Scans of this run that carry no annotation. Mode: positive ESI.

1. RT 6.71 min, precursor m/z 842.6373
Mass | I
784.5841 | 100
184.0733 | 25
842.6353 | 14

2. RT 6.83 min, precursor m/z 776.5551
Mass | I
772.5845 | 100
776.5554 | 29
184.0735 | 23
635.5364 | 12
387.2861 | 2

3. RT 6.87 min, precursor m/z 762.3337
Mass | I
184.0731 | 100
185.0759 | 30
186.0776 | 11
760.1481 | 6
760.5795 | 4
124.9999 | 3

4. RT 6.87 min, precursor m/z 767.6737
Mass | I
184.0731 | 100
762.5891 | 100
185.0758 | 18
761.5869 | 6
186.0772 | 5
760.5817 | 3
626.5211 | 3
758.5667 | 3

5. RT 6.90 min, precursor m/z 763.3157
Mass | I
184.0734 | 100
758.5688 | 58
185.0760 | 27
186.0774 | 18
761.1443 | 3

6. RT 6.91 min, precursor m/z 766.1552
Mass | I
763.5922 | 100
184.0728 | 36
762.5891 | 13
185.0761 | 6
186.0772 | 4

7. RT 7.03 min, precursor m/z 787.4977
Mass | I
184.0728 | 100
185.0751 | 29
785.0817 | 17
125.0000 | 6
184.9601 | 5
744.5754 | 5
603.5322 | 4
525.3709 | 3
184.8498 | 2
86.0975 | 2

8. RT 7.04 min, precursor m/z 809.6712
Mass | I
184.0733 | 100
787.6019 | 20
750.5085 | 4
786.5968 | 4
626.5172 | 3
185.0758 | 3

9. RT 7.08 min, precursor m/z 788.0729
Mass | I
184.0732 | 100
185.0759 | 24
124.9997 | 4
186.0776 | 4
785.0757 | 3
786.0748 | 2

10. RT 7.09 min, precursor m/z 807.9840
Mass | I
789.6085 | 100
184.0729 | 26
787.6019 | 16
786.5967 | 15
749.5067 | 7
788.6057 | 7
625.5147 | 5
185.0760 | 5
186.0772 | 3

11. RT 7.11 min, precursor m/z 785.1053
Mass | I
774.5975 | 100
184.0726 | 56
185.0758 | 4
782.5629 | 3
783.5649 | 3
761.5829 | 2
760.5811 | 2

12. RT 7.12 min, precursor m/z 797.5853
Mass | I
184.0727 | 100
785.5848 | 71
786.5966 | 60
784.5792 | 27
774.5954 | 16
787.5997 | 10
185.0754 | 8
749.5020 | 6
625.5134 | 5
782.5608 | 3
761.5875 | 3
795.0709 | 3
783.5615 | 2
760.5842 | 2

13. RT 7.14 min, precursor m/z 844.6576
Mass | I
836.6130 | 100
786.5979 | 89
184.0730 | 31
844.6450 | 23

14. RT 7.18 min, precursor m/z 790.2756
Mass | I
718.5718 | 100
184.0726 | 38
185.0754 | 11
186.0771 | 9
605.5487 | 3

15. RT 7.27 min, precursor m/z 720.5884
Mass | I
720.5840 | 100
579.5338 | 33
184.0732 | 24
718.2786 | 1

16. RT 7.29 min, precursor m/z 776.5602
Mass | I
776.5698 | 100
774.5990 | 27
385.2737 | 26
392.2922 | 12
184.0730 | 10
635.5385 | 7
185.0759 | 2
508.2812 | 2
307.2990 | 1
758.5467 | 1
294.3156 | 1
774.0900 | 1
186.0780 | 1

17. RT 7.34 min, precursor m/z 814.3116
Mass | I
184.0732 | 100
812.6122 | 26
185.0759 | 19
186.0772 | 6
812.0083 | 4

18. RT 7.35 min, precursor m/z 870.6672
Mass | I
836.6133 | 100
812.6132 | 35
184.0727 | 24
870.6597 | 10

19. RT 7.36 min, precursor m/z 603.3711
Mass | I
515.4102 | 100
143.0164 | 72
329.2182 | 27
532.4391 | 23
515.4617 | 10
515.4516 | 9
347.2277 | 7
161.0264 | 3

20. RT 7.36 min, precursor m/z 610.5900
Mass | I
605.3139 | 100
279.1140 | 99
223.0513 | 47
271.2054 | 24
335.1762 | 18
297.1242 | 14
343.0847 | 13
215.1423 | 13
241.0613 | 10
493.1887 | 8
361.0963 | 7
147.1162 | 7
610.5869 | 6
305.0324 | 6
417.1581 | 6
159.0800 | 5
549.2484 | 5
213.1622 | 5
243.1723 | 5
437.1244 | 5
225.0673 | 4
287.0221 | 4
147.0203 | 4
399.1492 | 3
205.0420 | 3
193.0413 | 3
159.0196 | 3
381.0630 | 3
141.0689 | 3
59.0622 | 2
197.1320 | 2
143.0863 | 2
281.1294 | 2
199.1470 | 2

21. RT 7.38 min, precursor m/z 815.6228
Mass | I
815.6241 | 100
800.6137 | 39
796.6174 | 22
184.0729 | 19
185.0756 | 4
186.0768 | 3
759.6328 | 1

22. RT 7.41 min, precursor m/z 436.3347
Mass | I
149.0224 | 100
391.2820 | 44
436.3403 | 33
279.1601 | 15
167.0322 | 14
191.0690 | 8
209.0785 | 6
391.2573 | 3
209.0955 | 2

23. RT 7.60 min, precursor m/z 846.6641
Mass | I
788.6161 | 100
184.0733 | 16

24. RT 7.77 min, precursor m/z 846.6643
Mass | I
814.6321 | 100
788.6165 | 89
846.6546 | 36
184.0734 | 26

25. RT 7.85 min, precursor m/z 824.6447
Mass | I
824.6495 | 100
184.0728 | 15
776.6359 | 13
765.5828 | 1
822.0081 | 1
185.0763 | 1

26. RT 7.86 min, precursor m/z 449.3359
Mass | I
59.0630 | 100
413.2680 | 64
301.1365 | 5

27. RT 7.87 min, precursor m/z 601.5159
Mass | I
413.2649 | 100
601.5245 | 43
216.9783 | 14
183.1747 | 10

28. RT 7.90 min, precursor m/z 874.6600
Mass | I
822.6375 | 100
874.6650 | 37
821.6451 | 28
799.6627 | 24
184.0723 | 19
763.5800 | 8
762.5728 | 7
816.6432 | 5
835.6663 | 4
639.5859 | 4
809.6522 | 3
787.6659 | 3
638.5815 | 3

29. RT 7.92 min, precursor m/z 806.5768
Mass | I
758.5662 | 100
806.5782 | 34
184.0728 | 20
744.5806 | 3

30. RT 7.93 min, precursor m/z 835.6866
Mass | I
813.6821 | 100
776.5909 | 77
184.0735 | 53
652.5975 | 41
795.6688 | 5
832.9810 | 3

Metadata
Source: Homo sapiens
Run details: material: plasma
Title: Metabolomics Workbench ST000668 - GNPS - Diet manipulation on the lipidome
